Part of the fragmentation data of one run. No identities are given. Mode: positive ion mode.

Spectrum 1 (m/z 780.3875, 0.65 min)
126.0548[23]
138.0545[11]
168.0655[38]
169.0696[4]
186.0756[4]
225.1599[21]
228.0869[22]
242.1867[71]
243.1904[12]
318.1185[100]
319.1203[13]
521.1951[11]
561.1893[25]
562.1926[8]

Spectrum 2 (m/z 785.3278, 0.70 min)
120.0439[7]
126.0548[25]
138.0545[15]
168.0655[41]
169.0678[10]
186.0756[6]
204.0874[5]
228.0872[23]
229.0891[4]
247.1121[11]
318.1187[100]
319.1212[17]
336.1304[5]
521.1970[8]

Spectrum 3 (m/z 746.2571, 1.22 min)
147.0586[36]
149.0744[18]
250.0667[44]
278.0636[24]
302.1349[19]
304.0797[21]
321.1046[39]
404.1398[31]
411.1388[18]
451.1660[25]
482.1722[100]
594.2268[19]
612.2318[16]
616.1949[34]

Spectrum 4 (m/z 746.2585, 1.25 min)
147.0586[42]
149.0746[27]
250.0678[57]
278.0616[30]
302.1311[24]
321.1052[27]
404.1418[25]
411.1341[18]
451.1646[25]
482.1724[100]
483.1753[25]
484.1722[17]
594.2272[24]
616.1927[24]

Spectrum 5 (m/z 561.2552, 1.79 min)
129.1024[8]
203.0683[11]
213.0539[58]
231.0649[73]
240.0696[16]
249.0760[100]
250.0806[10]
267.0858[16]
309.1052[7]
344.1485[41]
362.1596[32]
387.1537[49]
388.1480[22]
405.1657[34]

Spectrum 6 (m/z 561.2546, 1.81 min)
185.0585[11]
213.0555[49]
231.0654[79]
232.0658[10]
240.0691[23]
249.0759[100]
250.0764[11]
267.0848[26]
344.1481[33]
362.1599[44]
387.1534[43]
388.1479[17]
405.1621[44]
406.1635[12]

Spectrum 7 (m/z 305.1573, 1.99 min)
84.0789[21]
109.1036[11]
120.0818[25]
122.0693[12]
127.0887[18]
129.1008[13]
130.0853[14]
139.1029[12]
164.0866[20]
169.1001[14]
175.1219[13]
241.0879[11]
283.0988[11]
305.1557[100]

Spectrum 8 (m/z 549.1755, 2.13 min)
97.9917[21]
108.0456[20]
126.0539[100]
138.0545[90]
168.0656[42]
187.0699[22]
210.0823[19]
242.0324[28]
284.0431[23]
302.0539[18]
318.1156[36]
344.0621[23]
374.0753[33]
543.1839[25]

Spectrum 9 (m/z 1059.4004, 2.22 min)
126.0546[11]
138.0537[11]
168.0661[46]
186.0750[10]
204.0847[6]
210.0746[20]
228.0877[32]
229.0910[6]
318.1187[100]
319.1197[24]
336.1258[11]
521.1957[34]
838.3095[5]
839.3069[5]

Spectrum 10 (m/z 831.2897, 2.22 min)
120.0445[12]
168.0659[4]
178.0724[100]
179.0758[8]
228.0868[4]
295.0921[13]
297.1082[32]
298.1127[9]
343.1107[7]
388.1356[4]
472.1555[6]
517.1771[11]
636.2122[4]
654.2222[17]

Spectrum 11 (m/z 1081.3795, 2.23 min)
168.0668[7]
228.0888[11]
244.0801[6]
318.1172[10]
340.0998[6]
543.1774[21]
561.1865[22]
562.2018[6]
764.2750[6]
765.2707[6]
770.2585[11]
860.2930[15]
861.2819[8]
1081.3820[100]

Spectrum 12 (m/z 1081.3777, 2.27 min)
168.0638[6]
186.0758[8]
318.1160[11]
340.1021[11]
521.1946[7]
543.1730[26]
561.1918[13]
735.1063[7]
764.2538[7]
770.2575[11]
771.2610[7]
860.2891[21]
861.2984[9]
1081.3798[100]

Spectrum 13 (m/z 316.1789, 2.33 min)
84.0432[16]
84.0786[34]
86.0942[17]
129.0991[100]
130.0454[26]
139.0841[15]
148.0575[19]
152.1400[30]
159.1110[15]
173.1238[14]
222.1171[17]
240.1283[62]
241.1300[16]
253.1587[18]

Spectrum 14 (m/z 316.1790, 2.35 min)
84.0420[31]
84.0795[24]
86.0937[19]
102.0900[18]
116.0671[20]
120.0779[24]
121.0629[14]
129.0983[100]
139.0833[19]
148.0535[14]
152.1380[20]
173.1236[17]
222.1196[15]
240.1270[21]

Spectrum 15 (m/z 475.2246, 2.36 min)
86.0932[41]
102.0516[44]
110.0668[36]
129.0985[73]
130.0467[44]
132.0975[37]
136.0716[100]
155.0769[55]
169.1319[38]
171.0729[48]
215.0980[63]
243.1307[49]
245.0679[84]
297.0983[48]

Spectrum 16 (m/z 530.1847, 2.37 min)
98.0563[10]
108.0403[17]
109.0230[14]
126.0502[100]
138.0501[86]
144.0610[22]
150.0501[16]
168.0596[87]
169.0622[11]
186.0698[24]
204.0796[24]
210.0688[25]
228.0786[12]
318.1065[20]

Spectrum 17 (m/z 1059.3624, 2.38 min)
108.0393[5]
126.0506[20]
138.0503[7]
150.0475[4]
168.0604[29]
204.0820[5]
210.0681[15]
228.0786[28]
318.1072[100]
319.1108[15]
336.1182[11]
521.1790[23]
522.1818[6]
838.2778[6]

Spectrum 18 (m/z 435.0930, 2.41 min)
84.0739[18]
120.0373[32]
120.0740[15]
129.0918[40]
136.0522[40]
159.0802[15]
166.0863[12]
171.0653[19]
176.0455[28]
178.0606[100]
216.1189[13]
235.0227[14]
295.0722[25]
315.0294[12]

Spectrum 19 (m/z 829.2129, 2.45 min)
120.0354[4]
126.0459[4]
138.0456[5]
168.0523[4]
176.0456[4]
178.0591[11]
241.0634[5]
295.0723[100]
296.0749[17]
297.0843[6]
388.1064[4]
472.1201[6]
517.1386[4]
829.2084[7]

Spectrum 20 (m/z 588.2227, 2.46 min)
104.0436[39]
127.0769[42]
129.0931[95]
143.0693[44]
155.0701[75]
169.1207[39]
171.0658[54]
171.1009[28]
172.1030[57]
173.1122[42]
189.0731[71]
217.1209[100]
227.0849[31]
240.1154[66]

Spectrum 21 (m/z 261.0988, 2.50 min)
86.0512[10]
103.0435[21]
110.0574[7]
116.0573[5]
120.0694[100]
121.0743[8]
124.0488[5]
148.0658[6]
152.0466[5]
160.0982[13]
170.0522[25]
170.0818[7]
171.0823[6]
187.1065[7]

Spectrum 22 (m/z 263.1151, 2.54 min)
84.0732[35]
103.0429[31]
110.0588[11]
120.0697[100]
129.0896[10]
130.0542[13]
130.0928[16]
139.0372[10]
153.0545[15]
160.0948[22]
170.0515[35]
170.0770[11]
187.0251[13]
213.0253[14]

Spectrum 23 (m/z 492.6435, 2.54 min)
120.0323[11]
130.0382[13]
134.0476[10]
148.0480[14]
152.0565[21]
166.0574[22]
168.0498[13]
180.0718[11]
196.0422[9]
214.0509[8]
277.0772[10]
299.0980[100]
300.0998[14]
317.1071[13]

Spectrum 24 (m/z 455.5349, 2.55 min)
84.0730[31]
102.0443[18]
120.0692[50]
129.0908[100]
136.0630[18]
143.0685[13]
171.0609[15]
172.0558[13]
189.0673[16]
227.0637[20]
240.0735[14]
249.1011[13]
255.1218[15]
276.1284[12]

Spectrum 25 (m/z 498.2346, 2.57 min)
86.0830[9]
115.0701[13]
116.0539[9]
127.0700[10]
129.0841[19]
142.0768[12]
143.0621[9]
155.0590[16]
158.0717[18]
171.0537[15]
175.0960[43]
197.1018[28]
257.1257[21]
498.2344[100]

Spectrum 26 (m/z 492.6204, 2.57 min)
84.0316[15]
127.0684[20]
129.0838[48]
130.0327[28]
136.0542[15]
148.0384[20]
152.0498[24]
166.0488[29]
168.0431[23]
171.0540[19]
213.0590[16]
277.0674[18]
299.0833[100]
300.0861[21]

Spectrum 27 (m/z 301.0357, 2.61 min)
84.0709[47]
120.0658[31]
129.0849[23]
134.0424[20]
141.0038[58]
159.0124[93]
174.9818[39]
177.0215[94]
192.9908[30]
195.0287[59]
211.0600[37]
283.0748[38]
299.0866[20]
301.0345[100]

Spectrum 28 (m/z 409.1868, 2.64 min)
84.0704[25]
102.0425[22]
128.0919[14]
129.0865[100]
130.0343[16]
130.0893[18]
185.1422[14]
201.0979[16]
203.0779[56]
215.1130[31]
231.0696[65]
259.0975[20]
276.1221[43]
344.1393[16]

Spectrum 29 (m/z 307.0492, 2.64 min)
96.0556[29]
108.0306[32]
120.0294[58]
123.0644[67]
124.0715[100]
136.0234[27]
148.0327[25]
177.0017[25]
183.9849[65]
186.0107[62]
204.0185[53]
213.0870[38]
241.0789[80]
307.0485[85]

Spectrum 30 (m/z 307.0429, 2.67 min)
96.0544[43]
120.0273[32]
120.0648[27]
123.0627[68]
124.0693[75]
125.0533[26]
136.0196[31]
183.9811[49]
186.0054[45]
195.0075[29]
204.0151[46]
213.0839[23]
241.0742[70]
307.0425[100]

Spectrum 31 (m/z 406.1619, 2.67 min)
84.0324[33]
84.0688[27]
86.0837[12]
102.0410[20]
120.0636[12]
129.0842[100]
130.0314[28]
148.0396[15]
152.1230[14]
173.0683[25]
195.0850[16]
230.1100[12]
240.1007[24]
241.0465[18]

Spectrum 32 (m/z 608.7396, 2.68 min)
86.0843[21]
102.0392[29]
127.0670[23]
129.0845[90]
155.0600[25]
169.1101[100]
173.0679[33]
189.0626[28]
197.1012[74]
240.0991[21]
241.0478[25]
259.0551[21]
279.0532[41]
328.1781[62]

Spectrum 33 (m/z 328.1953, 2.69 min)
84.0724[8]
86.0873[14]
100.0646[8]
113.0588[8]
129.0904[16]
132.0909[8]
136.0619[10]
169.1196[100]
170.1230[22]
183.0462[10]
197.1107[15]
198.1142[9]
201.1064[9]
231.1493[20]

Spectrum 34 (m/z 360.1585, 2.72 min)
86.0882[5]
98.0501[7]
102.0439[3]
116.0589[9]
120.0687[15]
126.0424[3]
129.0903[5]
132.0893[3]
166.0696[3]
201.1056[4]
217.1135[15]
263.1146[100]
264.1172[11]
360.1564[9]

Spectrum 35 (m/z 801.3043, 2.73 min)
126.0427[21]
129.0912[15]
138.0429[11]
168.0500[20]
189.0694[12]
245.0725[42]
318.0869[21]
356.0911[13]
358.1464[12]
369.1794[20]
433.1701[64]
726.2770[15]
737.3104[25]
801.3038[100]

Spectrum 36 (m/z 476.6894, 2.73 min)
86.0522[27]
102.0452[28]
110.0600[24]
120.0690[100]
129.0901[55]
143.0660[28]
155.0656[30]
171.0607[29]
186.1041[22]
189.0684[27]
201.1063[34]
203.0452[23]
226.0982[24]
229.0949[22]

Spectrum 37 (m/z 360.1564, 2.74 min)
84.0724[3]
98.0498[9]
116.0588[9]
120.0683[19]
126.0419[5]
129.0876[4]
166.0693[5]
195.0937[4]
201.1048[3]
217.1121[23]
245.1001[3]
263.1129[100]
264.1158[12]
360.1560[13]

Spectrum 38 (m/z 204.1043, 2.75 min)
94.0310[5]
112.1018[6]
116.0498[5]
119.0233[42]
120.0257[6]
130.0508[7]
136.0485[100]
137.0338[14]
137.0501[11]
144.0319[5]
147.0825[7]
148.0475[23]
165.1158[6]
177.0271[5]

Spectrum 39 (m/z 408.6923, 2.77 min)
120.0640[29]
129.0857[100]
130.0697[44]
136.0582[71]
147.0937[51]
157.0777[54]
173.1058[77]
201.0971[82]
212.0762[82]
229.0892[39]
230.0846[77]
260.1628[49]
283.1402[29]
311.1322[29]

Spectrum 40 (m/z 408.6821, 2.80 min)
84.0682[34]
86.0819[32]
110.0532[28]
120.0611[52]
129.0827[100]
136.0555[44]
147.0896[37]
157.0736[43]
173.1018[42]
201.0926[32]
212.0692[52]
226.1202[28]
230.0763[46]
260.1556[35]

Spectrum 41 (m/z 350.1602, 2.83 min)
84.0693[39]
101.0562[5]
103.0376[6]
110.0564[6]
112.0600[6]
120.0656[20]
129.0851[100]
130.0853[8]
131.0390[7]
136.0559[6]
167.0941[11]
191.0511[6]
211.1117[6]
332.1544[5]

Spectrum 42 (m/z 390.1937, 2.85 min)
84.0718[21]
86.0870[21]
129.0885[100]
145.0452[21]
173.0379[24]
183.1298[35]
185.1451[19]
187.0873[14]
215.0799[14]
226.1311[88]
227.1340[15]
272.0950[13]
276.1264[12]
325.1865[28]

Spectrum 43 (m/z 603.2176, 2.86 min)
86.0870[30]
120.0681[32]
129.0889[100]
143.0654[35]
147.0609[40]
155.0673[44]
171.0574[71]
183.1301[57]
189.0674[41]
211.1203[52]
212.0791[33]
226.0935[32]
226.1322[30]
357.1725[36]

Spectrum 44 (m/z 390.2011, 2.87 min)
84.0727[23]
86.0882[13]
129.0907[100]
145.0484[13]
173.0407[19]
183.1333[10]
185.1479[14]
210.1416[9]
215.0848[11]
226.1347[76]
227.1372[10]
256.1419[13]
276.1291[16]
325.1927[17]

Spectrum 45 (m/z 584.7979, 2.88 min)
84.0723[15]
86.0883[25]
129.0902[88]
148.0448[14]
171.0614[27]
183.1347[15]
185.1481[85]
189.0687[14]
213.1387[19]
226.1343[100]
227.1369[17]
276.1302[38]
325.1930[33]
438.2660[21]

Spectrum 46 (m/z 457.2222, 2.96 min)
120.0690[6]
132.0888[6]
169.1176[58]
181.0798[100]
182.0831[11]
197.1095[23]
199.0892[50]
200.0905[6]
209.0724[79]
210.0752[9]
227.0804[16]
231.1491[26]
280.1388[13]
328.1909[9]

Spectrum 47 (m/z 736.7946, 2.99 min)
86.0877[40]
101.0602[40]
120.0697[63]
127.0733[40]
129.0890[92]
148.0452[30]
155.0676[35]
171.0598[31]
187.0535[45]
205.0626[100]
207.0927[30]
242.0880[36]
244.1075[35]
318.1344[33]

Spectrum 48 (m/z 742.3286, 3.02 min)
129.0907[20]
155.0669[28]
169.1183[22]
171.0611[25]
197.1106[22]
284.0990[77]
369.1787[23]
383.1570[45]
397.1714[48]
468.2409[30]
496.2312[64]
647.2776[33]
740.2776[17]
742.3281[100]

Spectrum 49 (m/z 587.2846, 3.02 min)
86.0879[69]
102.0424[40]
120.0698[35]
127.0739[33]
129.0905[100]
141.0889[31]
171.0609[56]
186.1080[57]
189.0697[38]
199.1631[51]
226.0979[33]
228.1138[35]
245.0927[32]
341.1849[51]

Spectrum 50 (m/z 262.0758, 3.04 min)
120.0695[3]
190.0495[3]
207.0757[2]
216.0503[4]
217.0581[53]
218.0622[11]
219.0734[22]
220.0757[6]
234.0826[2]
235.0673[8]
244.0661[4]
245.0523[1]
249.0687[2]
262.0762[100]

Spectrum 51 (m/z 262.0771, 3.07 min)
84.0744[2]
120.0699[5]
190.0491[3]
191.0566[2]
206.0695[2]
216.0513[5]
217.0590[68]
218.0638[17]
219.0746[25]
220.0785[6]
234.0834[2]
235.0676[10]
244.0667[4]
262.0776[100]

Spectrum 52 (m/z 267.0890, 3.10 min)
84.0746[9]
104.0448[10]
117.0569[24]
120.0685[18]
127.9985[9]
128.0952[13]
129.0932[11]
130.0535[12]
144.0690[100]
145.0726[14]
152.0837[9]
154.0389[13]
159.0829[11]
223.1348[10]

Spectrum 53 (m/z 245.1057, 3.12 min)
89.0312[7]
98.0496[15]
103.0442[20]
112.0166[9]
120.0704[50]
121.0720[13]
125.0574[13]
137.0590[11]
153.0501[34]
154.0591[100]
155.0617[7]
172.0958[24]
217.1146[8]
245.1054[9]

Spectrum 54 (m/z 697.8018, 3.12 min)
84.0717[22]
86.0882[17]
110.0596[34]
120.0700[20]
129.0901[100]
155.0680[15]
171.0598[21]
267.0819[19]
276.1297[82]
323.1151[35]
452.1449[20]
580.1943[21]
693.2668[20]
697.7993[42]

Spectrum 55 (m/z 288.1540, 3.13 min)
84.0725[31]
103.0442[10]
110.0609[9]
120.0686[40]
129.0905[100]
130.0580[14]
135.0682[11]
169.9953[10]
175.9955[10]
197.1446[14]
198.0855[11]
224.1556[10]
226.1358[12]
270.1564[14]

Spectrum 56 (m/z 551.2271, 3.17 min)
110.0547[19]
115.0687[17]
129.0829[82]
147.0368[60]
171.1238[77]
199.1145[26]
224.0563[17]
228.1387[16]
260.1574[37]
278.0581[24]
295.0822[100]
407.1177[22]
425.1248[22]
537.1630[17]

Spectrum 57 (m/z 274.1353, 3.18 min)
86.0828[17]
91.0407[42]
98.0440[18]
110.0546[11]
115.0691[100]
120.0628[10]
132.0822[13]
143.0612[24]
164.0276[9]
187.0236[10]
211.1134[15]
231.1302[9]
239.9719[10]
240.9754[10]

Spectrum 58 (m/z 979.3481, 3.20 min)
171.0530[1]
189.0588[1]
199.1543[1]
226.0870[1]
314.1269[4]
315.1287[1]
433.1529[1]
434.1454[1]
644.2507[1]
878.3113[2]
879.3227[1]
917.3578[1]
951.2864[1]
979.3488[100]

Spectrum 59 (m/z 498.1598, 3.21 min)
110.0557[28]
120.0637[95]
129.0832[52]
181.0719[44]
209.0626[34]
363.1324[26]
399.1226[79]
403.1425[23]
425.1421[33]
448.1440[54]
467.1628[100]
467.6631[92]
489.1544[24]
498.1603[88]

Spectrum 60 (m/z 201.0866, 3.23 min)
80.9779[7]
91.0465[11]
103.0467[10]
115.0455[33]
117.0469[36]
118.0513[19]
130.0540[45]
132.0698[100]
133.0712[13]
142.0533[31]
143.0550[8]
158.0712[16]
159.0787[64]
160.0585[12]

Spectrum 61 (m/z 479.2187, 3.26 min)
115.0775[45]
129.0927[20]
181.0842[62]
183.1346[24]
198.1086[38]
209.0765[100]
211.1300[18]
217.1027[73]
226.1015[81]
306.1203[19]
314.1481[59]
323.1448[37]
406.1798[17]
434.1697[17]

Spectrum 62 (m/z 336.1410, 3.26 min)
86.0903[2]
120.0726[4]
130.0972[2]
132.0721[2]
136.0515[100]
137.0546[7]
148.0509[45]
149.0552[3]
159.0785[4]
161.0941[3]
204.1093[43]
205.1131[3]
259.1130[2]
284.0216[2]

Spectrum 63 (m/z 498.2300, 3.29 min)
120.0803[100]
129.1017[56]
155.0816[47]
183.1491[67]
209.0934[34]
217.0809[29]
266.1140[69]
351.2028[66]
399.1753[58]
447.7048[100]
448.2072[42]
467.2300[95]
467.7285[47]
498.2272[59]

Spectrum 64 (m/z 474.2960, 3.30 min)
84.0850[18]
86.1020[44]
115.0958[19]
120.0892[31]
129.1107[100]
130.1127[22]
141.1111[21]
171.0862[43]
199.1917[33]
201.1387[18]
213.1379[33]
215.1519[23]
271.1951[17]
328.2580[16]

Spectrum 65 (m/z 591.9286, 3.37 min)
84.0364[27]
102.0460[42]
120.0690[41]
129.0899[100]
130.0378[34]
136.0632[26]
143.0663[33]
148.0461[50]
173.0760[58]
186.1073[30]
189.0690[31]
212.0842[30]
240.1132[32]
306.0947[39]

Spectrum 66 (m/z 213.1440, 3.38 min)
81.0622[26]
86.0915[33]
100.0689[29]
113.0233[25]
114.0328[27]
114.0807[42]
126.0865[25]
130.0546[22]
140.1329[100]
141.1351[53]
157.0868[23]
185.1517[22]
194.0820[34]
211.1263[22]

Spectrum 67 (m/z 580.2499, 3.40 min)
84.0744[40]
86.0888[48]
102.0468[30]
110.0602[22]
120.0715[82]
129.0925[100]
130.0379[30]
143.0712[27]
148.0485[31]
171.0653[26]
183.1348[41]
201.1078[21]
230.0617[27]
259.0727[30]

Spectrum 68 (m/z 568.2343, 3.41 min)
167.0625[5]
169.1155[100]
170.1178[12]
195.0545[5]
197.1069[36]
213.0631[7]
231.1440[8]
241.0550[9]
255.0699[6]
328.1859[30]
329.1903[7]
338.0965[29]
339.0989[6]
409.1614[11]

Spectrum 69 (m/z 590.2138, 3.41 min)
129.0876[5]
154.0664[3]
169.1148[4]
237.0941[15]
263.0343[3]
350.1653[29]
351.1680[7]
360.0767[3]
378.0846[13]
431.1425[7]
459.1368[3]
477.1423[49]
478.1464[12]
590.2140[100]

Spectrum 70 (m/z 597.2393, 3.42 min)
86.0498[26]
86.0854[21]
116.0567[25]
120.0671[100]
129.0875[70]
130.0350[21]
169.1154[20]
171.0575[71]
171.0953[23]
185.1426[19]
189.0665[23]
245.0507[24]
252.1104[20]
332.0727[20]

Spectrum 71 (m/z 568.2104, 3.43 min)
129.0815[6]
167.0558[6]
169.1080[100]
170.1102[11]
197.0981[36]
198.0999[6]
231.1348[9]
241.0451[10]
255.0593[8]
328.1725[27]
329.1745[6]
338.0821[27]
409.1446[8]
437.1344[5]

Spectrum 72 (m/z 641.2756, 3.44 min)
86.0831[46]
120.0616[41]
129.0819[100]
136.0537[40]
155.0579[34]
171.0486[43]
183.1219[41]
186.0966[42]
211.1122[37]
228.0988[40]
243.0734[45]
262.0780[41]
356.1387[36]
473.1485[57]

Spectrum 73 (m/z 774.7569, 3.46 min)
86.0851[39]
102.0416[35]
129.0844[29]
148.0410[54]
199.1548[25]
226.0886[20]
243.1122[31]
259.0602[27]
261.1106[100]
284.1581[24]
342.1681[26]
457.1801[22]
489.0806[22]
588.1863[20]

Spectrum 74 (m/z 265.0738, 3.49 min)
140.0352[5]
167.0463[13]
185.0541[13]
205.0577[6]
206.0660[100]
207.0713[37]
208.0764[6]
219.0722[41]
220.0769[8]
235.0642[13]
236.0654[5]
247.0644[34]
248.0702[10]
265.0735[58]

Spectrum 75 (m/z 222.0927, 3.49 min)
77.0319[6]
91.0473[8]
93.0612[14]
103.0449[28]
119.0730[4]
120.0700[100]
121.0721[22]
131.0385[7]
151.0426[4]
152.9363[4]
153.0978[4]
186.0248[4]
188.0419[4]
204.0241[4]

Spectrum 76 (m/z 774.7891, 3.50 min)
120.0701[53]
129.0903[100]
130.0353[47]
136.0634[49]
143.0678[61]
148.0491[45]
155.0656[49]
171.0634[50]
183.1330[43]
199.1621[46]
215.1191[67]
243.1142[52]
261.1223[44]
511.1180[48]

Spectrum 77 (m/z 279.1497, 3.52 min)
86.0925[12]
91.0474[49]
103.0461[20]
120.0716[53]
130.0565[15]
131.0395[24]
146.0520[18]
147.0802[20]
149.0119[14]
166.0746[15]
175.0731[54]
186.0782[38]
203.1026[43]
231.0958[100]

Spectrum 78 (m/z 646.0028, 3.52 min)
84.0737[12]
102.0469[16]
110.0638[30]
120.0716[100]
129.0929[56]
199.0927[12]
201.1075[14]
221.1123[56]
227.0849[13]
249.1038[19]
431.1453[12]
485.1665[14]
502.1675[14]
516.6979[12]

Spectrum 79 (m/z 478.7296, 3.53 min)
84.0726[37]
86.0898[35]
120.0706[27]
129.0928[100]
136.0653[25]
141.0909[36]
159.0809[47]
167.0715[30]
170.0463[29]
186.1082[42]
187.1315[31]
197.0786[32]
204.0556[33]
230.0607[39]

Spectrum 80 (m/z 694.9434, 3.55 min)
84.0745[29]
110.0614[34]
120.0700[52]
129.0921[100]
136.0649[66]
143.1066[73]
155.0705[30]
171.0640[27]
171.0976[56]
183.1321[25]
199.0579[27]
217.1136[29]
237.1050[24]
394.1464[31]

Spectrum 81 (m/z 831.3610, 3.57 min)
86.0920[36]
102.0507[17]
129.0962[26]
148.0538[42]
211.0849[16]
227.1651[16]
245.0661[20]
261.1326[100]
262.1357[29]
455.2753[21]
644.7601[16]
645.2599[19]
701.3203[19]
831.3565[20]

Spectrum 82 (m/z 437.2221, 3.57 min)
84.0767[32]
85.0813[12]
86.0918[16]
120.0745[75]
121.0772[11]
129.0957[100]
148.0537[18]
172.0645[10]
226.1065[16]
261.1341[11]
276.1585[12]
287.0850[11]
319.1196[12]
370.1539[11]

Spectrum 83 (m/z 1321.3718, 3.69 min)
227.0696[35]
340.1383[24]
469.1608[29]
558.2118[12]
598.1865[20]
687.2354[17]
713.1953[32]
816.2605[16]
931.2744[21]
932.2737[15]
1103.2974[27]
1104.3011[22]
1117.3237[31]
1321.3706[100]

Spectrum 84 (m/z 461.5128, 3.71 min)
84.0704[23]
86.0835[23]
102.0418[21]
110.0565[100]
112.0724[21]
120.0634[67]
129.0854[71]
187.0452[22]
213.0621[21]
226.1237[31]
251.1168[22]
285.0830[47]
287.1129[84]
304.1407[31]

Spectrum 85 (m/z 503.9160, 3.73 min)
86.0867[20]
120.0669[13]
129.0882[100]
155.0646[18]
186.1033[27]
187.1223[13]
200.1202[11]
201.1012[33]
229.0960[19]
257.1305[13]
286.1094[17]
317.1838[21]
358.1679[19]
383.1506[22]

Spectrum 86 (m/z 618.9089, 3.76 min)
84.0730[21]
110.0617[19]
120.0701[81]
129.0555[20]
129.0906[100]
174.0719[19]
186.1075[28]
217.0645[18]
393.9358[24]
455.9487[20]
475.9538[21]
477.9455[30]
539.9592[80]
557.9659[31]

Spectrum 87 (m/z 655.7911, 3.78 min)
84.0742[47]
86.0918[33]
110.0640[30]
120.0725[52]
129.0926[93]
166.0755[43]
173.1136[39]
183.1362[30]
199.0574[30]
199.1673[100]
227.1596[43]
267.1148[39]
342.1810[32]
360.1686[40]

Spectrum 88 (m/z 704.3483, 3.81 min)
84.0767[20]
120.0763[100]
129.0969[74]
142.1149[23]
159.0709[20]
169.1295[29]
187.1380[32]
197.1197[25]
215.1341[24]
226.1108[21]
240.1265[25]
258.1380[19]
332.1053[21]
431.1619[20]

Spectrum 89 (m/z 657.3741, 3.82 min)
120.0765[6]
126.0511[7]
129.0974[7]
169.1280[8]
171.1436[11]
195.1056[6]
197.1229[6]
199.1367[22]
263.1304[50]
264.1345[6]
298.2001[4]
360.1797[100]
361.1823[24]
459.2422[4]

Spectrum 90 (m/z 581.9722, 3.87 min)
84.0415[25]
86.0940[30]
110.0667[22]
120.0753[36]
129.0985[72]
134.0423[37]
136.0727[100]
183.1456[27]
205.0782[24]
214.1497[24]
228.1273[24]
326.1612[22]
356.1810[40]
469.2607[23]

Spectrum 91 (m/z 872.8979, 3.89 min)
86.0882[25]
101.0609[22]
129.0900[21]
136.0628[100]
205.0623[21]
207.0927[31]
228.1126[27]
235.0861[39]
243.0857[23]
356.1602[70]
368.1094[30]
455.1702[19]
469.2334[49]
582.3050[25]

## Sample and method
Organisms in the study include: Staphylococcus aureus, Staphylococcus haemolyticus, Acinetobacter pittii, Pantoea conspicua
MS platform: maXis
Sample: material: bacterial isolate extract; method: C18 reversed phase, positive mode, maXis Impact; extract: 50% methanol
Study: Metabolome vs Metagenome Project
Repository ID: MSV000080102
